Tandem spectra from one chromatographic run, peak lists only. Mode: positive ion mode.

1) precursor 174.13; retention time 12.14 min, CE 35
157.12 90
156.11 100
155.49 16
146.22 23
142.09 13
132.10 31
130.13 31
128.18 63
114.18 43
110.14 13

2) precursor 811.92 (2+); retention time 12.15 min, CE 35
1166.58 9
1165.60 22
1164.58 10
794.03 13
788.63 28
737.51 54
736.80 100
723.11 16
680.46 70
666.50 17

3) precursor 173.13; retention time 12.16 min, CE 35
156.16 100
155.18 21
145.18 6
132.14 14
131.28 4
130.22 4

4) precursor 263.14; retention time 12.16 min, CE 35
132.08 100
86.14 9

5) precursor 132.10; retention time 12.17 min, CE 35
86.16 100

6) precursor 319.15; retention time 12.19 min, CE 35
188.13 6
132.20 100

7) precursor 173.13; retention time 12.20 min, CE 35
156.15 100
155.38 25
145.19 8
132.12 8
131.17 4
130.18 4
109.11 4

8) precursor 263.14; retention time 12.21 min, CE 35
132.18 100
86.18 8

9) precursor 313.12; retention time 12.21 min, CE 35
182.08 100

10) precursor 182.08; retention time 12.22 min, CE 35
165.05 100
136.07 24

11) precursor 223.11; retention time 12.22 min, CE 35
209.10 9
207.06 100
205.25 12
195.05 21
181.49 4
179.01 4
177.05 18
159.11 6
153.09 8
117.22 5

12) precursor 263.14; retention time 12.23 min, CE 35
132.08 100
86.25 8

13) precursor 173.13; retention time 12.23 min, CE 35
163.74 4
156.15 100
155.11 17
145.08 9
132.08 7
109.03 7

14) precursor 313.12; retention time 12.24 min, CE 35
182.11 100

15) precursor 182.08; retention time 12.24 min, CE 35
165.10 100
136.11 26

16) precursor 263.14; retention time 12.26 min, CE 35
132.11 100
86.20 8

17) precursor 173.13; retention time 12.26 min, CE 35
163.68 4
156.14 100
155.27 23
145.24 5
132.11 10
131.07 5
130.00 3
127.21 3
109.15 9

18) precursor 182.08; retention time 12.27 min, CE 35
165.07 100
136.19 28

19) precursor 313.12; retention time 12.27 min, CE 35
182.03 100

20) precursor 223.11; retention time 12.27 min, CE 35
208.87 18
207.18 100
206.57 5
205.16 21
195.14 10
187.19 3
179.08 5
177.09 27
153.16 10
152.12 5

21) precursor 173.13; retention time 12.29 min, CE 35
163.71 19
156.13 100
155.24 29
145.17 14
132.18 8
131.30 4
109.13 11

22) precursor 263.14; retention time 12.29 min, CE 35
132.18 100
86.15 7

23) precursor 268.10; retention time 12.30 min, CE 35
136.08 100

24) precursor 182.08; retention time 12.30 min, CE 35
165.07 100
136.09 24

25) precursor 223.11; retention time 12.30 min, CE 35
209.10 11
207.05 100
205.16 12
195.03 14
186.97 5
182.14 5
177.14 22
159.08 3
153.23 5
152.14 6

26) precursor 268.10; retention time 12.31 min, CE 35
136.09 100

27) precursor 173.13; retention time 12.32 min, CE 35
164.45 4
163.77 7
156.16 100
155.14 18
145.11 5
132.15 13
131.09 3
109.11 6

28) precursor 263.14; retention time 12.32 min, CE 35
132.19 100
86.16 8

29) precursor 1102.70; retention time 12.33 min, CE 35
1084.57 23
1083.57 19
1044.49 10
1043.44 16
892.38 12
666.37 48
665.25 100
647.26 29
486.29 12
485.30 20

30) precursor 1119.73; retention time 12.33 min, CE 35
842.98 100
500.39 72

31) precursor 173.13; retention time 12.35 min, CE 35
164.17 4
163.51 5
156.14 100
155.29 25
145.20 5
132.11 19

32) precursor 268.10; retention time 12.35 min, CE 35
136.07 100

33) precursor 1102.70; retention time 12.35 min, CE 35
1084.59 31
1083.59 16
1044.49 12
1043.51 13
666.33 56
665.25 100
648.26 17
647.29 27
486.23 15
485.37 22

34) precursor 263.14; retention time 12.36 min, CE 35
244.91 8
217.09 22
216.18 4
183.11 3
132.19 100
86.15 6

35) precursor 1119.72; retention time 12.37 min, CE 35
931.97 100

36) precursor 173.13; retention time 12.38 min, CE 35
156.15 100
155.24 19
145.22 4
132.11 27
131.27 5

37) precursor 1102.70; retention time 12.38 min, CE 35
1084.53 30
1083.58 22
1044.49 24
1043.55 14
666.29 59
665.25 100
648.28 18
647.29 35
486.40 13
485.35 24

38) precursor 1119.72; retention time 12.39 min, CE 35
1095.39 71
1078.55 100
1062.23 41
974.52 36
602.49 73

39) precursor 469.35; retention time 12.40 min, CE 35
461.23 68
460.44 100
451.17 41
425.25 42
402.89 45
351.16 69
349.06 33
345.99 41
339.97 64
337.95 31

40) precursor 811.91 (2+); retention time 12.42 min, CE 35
1166.58 8
1165.55 18
1164.56 8
793.58 11
788.61 24
737.51 53
736.76 100
723.04 19
680.39 65
666.26 10

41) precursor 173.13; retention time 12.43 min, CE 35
156.18 100
155.25 23
145.12 5
132.14 24
131.33 5

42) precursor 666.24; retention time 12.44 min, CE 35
648.66 100
647.39 15
631.07 8
486.37 12
459.14 9
339.23 8
326.96 9
324.96 8
284.97 12
210.22 12

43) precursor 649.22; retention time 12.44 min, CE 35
630.61 55
584.97 90
533.34 96
474.15 100
437.92 58
427.98 91
419.07 58
411.06 84
390.97 62
194.99 64

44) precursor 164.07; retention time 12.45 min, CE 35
147.06 100

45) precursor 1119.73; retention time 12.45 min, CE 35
965.85 32
649.20 100

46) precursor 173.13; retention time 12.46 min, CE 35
156.18 100
155.09 17
145.18 5
132.10 20
131.18 4
130.11 5

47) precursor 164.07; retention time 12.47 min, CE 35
147.10 100

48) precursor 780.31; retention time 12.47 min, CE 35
697.44 32
628.22 40
458.96 38
457.19 33
364.73 74
326.94 18
325.08 100
307.05 39
284.90 34
255.12 44

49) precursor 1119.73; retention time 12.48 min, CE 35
1101.47 46
586.15 100

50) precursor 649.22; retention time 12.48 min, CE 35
602.88 22
589.33 27
535.82 27
533.33 100
520.28 63
498.05 18
485.57 30
387.98 19
373.50 37
365.36 22

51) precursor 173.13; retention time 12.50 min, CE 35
156.12 100
155.20 20
145.17 5
132.16 28
131.41 5

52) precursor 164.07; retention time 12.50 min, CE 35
147.09 100

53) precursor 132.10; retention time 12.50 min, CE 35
86.14 100

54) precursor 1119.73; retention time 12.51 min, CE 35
1101.49 96
988.87 57
910.71 100

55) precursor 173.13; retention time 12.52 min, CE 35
156.21 100
155.13 16
145.21 7
132.05 24
131.12 5
130.11 7

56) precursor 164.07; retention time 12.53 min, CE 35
147.11 100

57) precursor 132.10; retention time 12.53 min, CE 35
86.16 100

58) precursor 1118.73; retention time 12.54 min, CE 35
1020.84 100

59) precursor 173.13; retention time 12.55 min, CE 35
164.02 3
156.10 100
155.21 20
132.07 24
131.27 7
130.25 5
127.24 3

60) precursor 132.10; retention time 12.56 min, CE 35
86.13 100

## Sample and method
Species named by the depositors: Brassica oleracea var. capitata
Acquired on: LTQ-FT (Thermo Fisher Scientific)
Sample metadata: tissue: leaf; organism: Brassica oleracea var. capitata; treatment: 0t compost; cultivar: YR Seisyun
Project: Effect of compost for cabbage metabolites
